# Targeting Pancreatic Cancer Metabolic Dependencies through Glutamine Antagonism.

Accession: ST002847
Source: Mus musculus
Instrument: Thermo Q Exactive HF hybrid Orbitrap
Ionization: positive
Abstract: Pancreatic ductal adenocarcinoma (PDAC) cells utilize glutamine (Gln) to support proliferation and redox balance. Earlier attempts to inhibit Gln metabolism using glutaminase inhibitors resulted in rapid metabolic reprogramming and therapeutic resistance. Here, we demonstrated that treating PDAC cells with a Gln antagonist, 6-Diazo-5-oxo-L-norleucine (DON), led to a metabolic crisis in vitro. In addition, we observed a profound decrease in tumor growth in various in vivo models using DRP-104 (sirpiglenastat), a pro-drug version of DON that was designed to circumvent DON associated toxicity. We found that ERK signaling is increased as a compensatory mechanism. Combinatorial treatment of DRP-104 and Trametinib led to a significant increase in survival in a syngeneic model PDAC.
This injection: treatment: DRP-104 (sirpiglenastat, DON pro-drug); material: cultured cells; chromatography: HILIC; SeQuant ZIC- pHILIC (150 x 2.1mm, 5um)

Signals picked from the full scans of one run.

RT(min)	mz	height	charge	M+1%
4.16	520.507	3.3e4	-	-
4.18	279.090	1.2e5	-	-
4.18	174.022	1.0e5	-	-
4.18	103.956	9.8e4	-	-
4.18	734.599	5.7e4	-	-
4.18	216.062	3.6e4	-	-
4.18	310.040	3.2e4	-	-
4.18	629.548	3.2e4	-	-
4.21	121.871	1.6e5	-	-
4.21	77.995	1.1e5	-	-
4.21	123.030	1.1e5	-	-
4.21	174.055	4.6e4	-	-
4.21	828.680	4.4e4	-	-
4.21	84.045	4.2e4	-	-
4.23	123.080	2.1e5	-	-
4.23	121.825	1.2e5	-	-
4.23	335.129	4.1e4	-	-
4.23	128.071	3.4e4	-	-
4.26	121.848	2.2e5	-	-
4.26	77.970	1.8e5	-	-
4.26	121.803	7.0e4	-	-
4.26	127.050	3.2e4	-	-
4.28	78.006	7.7e4	-	-
4.28	120.048	6.5e4	-	-
4.28	89.071	5.7e4	-	-
4.28	631.619	4.6e4	-	-
4.28	121.817	4.5e4	-	-
4.30	123.378	1.0e5	-	-
4.30	77.960	9.0e4	-	-
4.30	121.864	6.1e4	-	-
4.30	841.647	5.0e4	-	-
4.30	531.405	4.4e4	-	-
4.30	731.604	4.4e4	-	-
4.30	304.299	4.2e4	-	-
4.30	781.551	3.3e4	-	-
4.30	143.154	3.3e4	-	-
4.32	77.996	2.1e5	-	-
4.32	121.873	1.9e5	-	-
4.32	78.006	1.4e5	-	-
4.32	121.894	9.9e4	-	-
4.32	118.065	9.5e4	-	-
4.32	182.048	5.5e4	-	-
4.32	721.554	4.8e4	-	-
4.32	172.096	3.4e4	-	-
4.32	212.164	3.2e4	-	-
4.35	121.848	2.0e5	-	-
4.35	487.406	1.4e5	-	-
4.35	749.620	1.4e5	-	-
4.35	206.024	1.0e5	-	-
4.35	77.994	1.0e5	-	-
4.35	130.086	8.1e4	-	-
4.35	705.579	7.5e4	-	-
4.35	146.060	6.3e4	-	-
4.35	803.667	6.3e4	-	-
4.35	802.628	6.2e4	-	-
4.35	123.152	5.6e4	-	-
4.35	301.493	4.6e4	-	-
4.35	971.669	4.3e4	-	-
4.38	122.733	2.3e5	-	-
4.38	77.996	2.3e5	-	-
4.38	121.875	1.9e5	-	-
4.38	77.985	1.5e5	-	-
4.38	77.974	1.5e5	-	-
4.38	78.008	1.1e5	-	-
4.38	77.962	1.0e5	-	-
4.38	121.806	8.6e4	-	-
4.38	121.856	8.4e4	-	-
4.38	80.021	8.2e4	-	-
4.38	77.987	7.6e4	-	-
4.38	123.002	7.0e4	-	-
4.38	843.663	6.8e4	-	-
4.38	77.949	6.7e4	-	-
4.38	77.998	6.5e4	-	-
4.38	784.616	6.1e4	-	-
4.38	78.034	6.1e4	-	-
4.38	123.021	5.7e4	-	-
4.38	123.093	5.6e4	-	-
4.38	244.190	5.2e4	-	-
4.38	123.014	5.0e4	-	-
4.38	216.624	4.5e4	-	-
4.38	123.016	4.5e4	-	-
4.38	122.047	4.1e4	-	-
4.38	121.760	3.7e4	-	-
4.41	77.994	2.4e5	-	-
4.41	123.005	2.3e5	-	-
4.41	121.870	2.3e5	-	-
4.41	77.971	1.9e5	-	-
4.41	77.960	1.2e5	-	-
4.41	121.803	1.1e5	-	-
4.41	647.614	7.3e4	-	-
4.41	77.999	6.5e4	-	-
4.41	169.072	5.0e4	-	-
4.41	121.880	4.7e4	-	-
4.41	707.574	4.0e4	-	-
4.41	121.796	3.6e4	-	-
4.44	77.996	2.2e5	-	-
4.44	164.082	1.9e5	-	-
4.44	77.983	1.6e5	-	-
4.44	705.588	1.0e5	-	-
4.44	78.006	1.0e5	-	-
